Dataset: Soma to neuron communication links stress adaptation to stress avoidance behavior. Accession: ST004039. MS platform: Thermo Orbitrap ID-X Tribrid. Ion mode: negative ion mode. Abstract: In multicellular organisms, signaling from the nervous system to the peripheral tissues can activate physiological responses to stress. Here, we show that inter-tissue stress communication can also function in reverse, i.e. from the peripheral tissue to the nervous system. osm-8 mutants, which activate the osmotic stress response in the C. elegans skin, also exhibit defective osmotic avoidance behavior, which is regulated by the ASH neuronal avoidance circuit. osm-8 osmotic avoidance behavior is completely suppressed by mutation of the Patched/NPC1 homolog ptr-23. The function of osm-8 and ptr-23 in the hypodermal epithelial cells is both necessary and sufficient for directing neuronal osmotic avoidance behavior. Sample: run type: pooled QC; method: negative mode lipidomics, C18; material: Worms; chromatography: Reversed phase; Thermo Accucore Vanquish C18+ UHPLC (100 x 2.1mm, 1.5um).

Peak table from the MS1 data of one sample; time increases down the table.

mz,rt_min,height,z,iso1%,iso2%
311.0807,0.92,2.4e5,-,-,-
347.0571,0.92,1.9e5,-,-,-
826.5429,0.92,1.9e5,1,51,-
285.0287,0.92,1.1e5,-,-,-
295.1550,0.92,8.3e4,-,-,-
323.1498,0.92,5.6e4,-,-,-
294.0739,0.95,1.9e5,-,-,-
374.0762,0.95,1.1e5,-,-,-
349.0541,0.95,9.7e4,-,-,-
371.1017,0.95,9.2e4,-,-,-
323.1862,0.95,8.1e4,-,-,-
457.1383,0.95,7.4e4,-,-,-
347.1860,0.95,6.6e4,-,-,-
471.1541,0.95,5.5e4,-,-,-
279.1600,0.95,4.7e4,-,-,-
325.1655,0.97,1.2e5,-,-,-
360.9898,0.97,1.1e5,-,-,-
439.9990,0.97,7.9e4,-,-,-
284.9742,0.97,6.7e4,-,-,-
362.1717,0.97,6.5e4,-,-,-
425.0733,0.97,5.6e4,-,-,-
254.1477,0.97,4.6e4,-,-,-
381.0293,0.97,4.4e4,-,-,-
411.2384,0.97,4.2e4,-,-,-
465.2348,1.00,2.7e5,1,19,-
359.9919,1.00,1.1e5,-,-,-
300.9631,1.00,6.1e4,-,-,-
412.9801,1.00,5.6e4,-,-,-
294.1346,1.00,5.5e4,-,-,-
343.2486,1.00,5.5e4,-,-,-
445.1864,1.00,5.0e4,-,-,-
445.2802,1.00,4.2e4,-,-,-
297.0470,1.02,1.8e5,-,-,-
313.0970,1.02,9.6e4,-,-,-
534.2276,1.05,1.4e5,-,-,-
344.2440,1.05,1.0e5,-,-,-
355.2122,1.05,8.4e4,-,-,-
563.3072,1.05,7.5e4,-,-,-
367.2121,1.05,7.2e4,-,-,-
353.2330,1.05,7.1e4,-,-,-
697.3920,1.05,5.8e4,-,-,-
297.1064,1.07,2.2e5,-,-,-
263.0646,1.07,2.0e5,-,-,-
295.1912,1.07,1.4e5,-,-,-
543.2232,1.07,1.3e5,1,56,-
273.1706,1.07,1.1e5,-,-,-
271.2278,1.07,1.0e5,-,-,-
391.2336,1.07,7.9e4,-,-,-
316.9787,1.07,7.1e4,-,-,-
515.3220,1.07,6.4e4,-,-,-
305.1757,1.07,6.2e4,-,-,-
389.2541,1.07,5.8e4,-,-,-
545.2601,1.07,5.2e4,-,-,-
291.1600,1.07,4.6e4,-,-,-
422.2310,1.10,3.5e5,-,-,-
294.0693,1.10,3.4e5,-,-,-
287.1862,1.10,3.3e5,-,-,-
325.2382,1.10,2.7e5,-,-,-
295.0669,1.10,2.6e5,-,-,-
437.2398,1.10,2.2e5,1,33,-
331.1760,1.10,2.0e5,-,-,-
251.1650,1.10,1.6e5,-,-,-
329.2332,1.10,1.5e5,-,-,-
311.1862,1.10,1.5e5,-,-,-
339.0742,1.10,1.1e5,-,-,-
399.2747,1.10,1.0e5,-,-,-
353.0908,1.10,9.8e4,-,-,-
369.0920,1.10,9.6e4,-,-,-
272.1218,1.10,8.8e4,-,-,-
427.3062,1.10,8.3e4,-,-,-
420.2500,1.10,7.0e4,-,-,-
441.2853,1.10,6.5e4,-,-,-
367.2486,1.10,6.3e4,-,-,-
567.3019,1.10,6.2e4,-,-,-
358.1950,1.10,6.0e4,-,-,-
369.0680,1.10,5.2e4,-,-,-
257.0665,1.10,4.5e4,-,-,-
289.1291,1.12,3.3e5,-,-,-
328.1665,1.12,2.9e5,-,-,-
451.1701,1.12,2.7e5,-,-,-
371.1713,1.12,2.2e5,1,28,-
410.2307,1.12,1.9e5,-,-,-
333.2069,1.12,1.6e5,-,-,-
271.1549,1.12,1.5e5,-,-,-
376.1874,1.12,1.5e5,-,-,-
508.2676,1.12,1.3e5,-,-,-
299.0059,1.12,1.3e5,-,-,-
476.1920,1.12,1.1e5,-,-,-
505.2651,1.12,1.1e5,-,-,-
373.0085,1.12,9.7e4,-,-,-
355.2485,1.12,9.1e4,-,-,-
474.2622,1.12,9.1e4,-,-,-
391.0189,1.12,8.7e4,-,-,-
573.2911,1.12,8.2e4,-,-,-
455.2644,1.12,8.0e4,-,-,-
471.2594,1.12,7.9e4,-,-,-
369.1915,1.12,7.8e4,-,-,-
498.2624,1.12,7.8e4,-,-,-
487.2907,1.12,7.6e4,-,-,-
494.2880,1.12,7.6e4,-,-,-
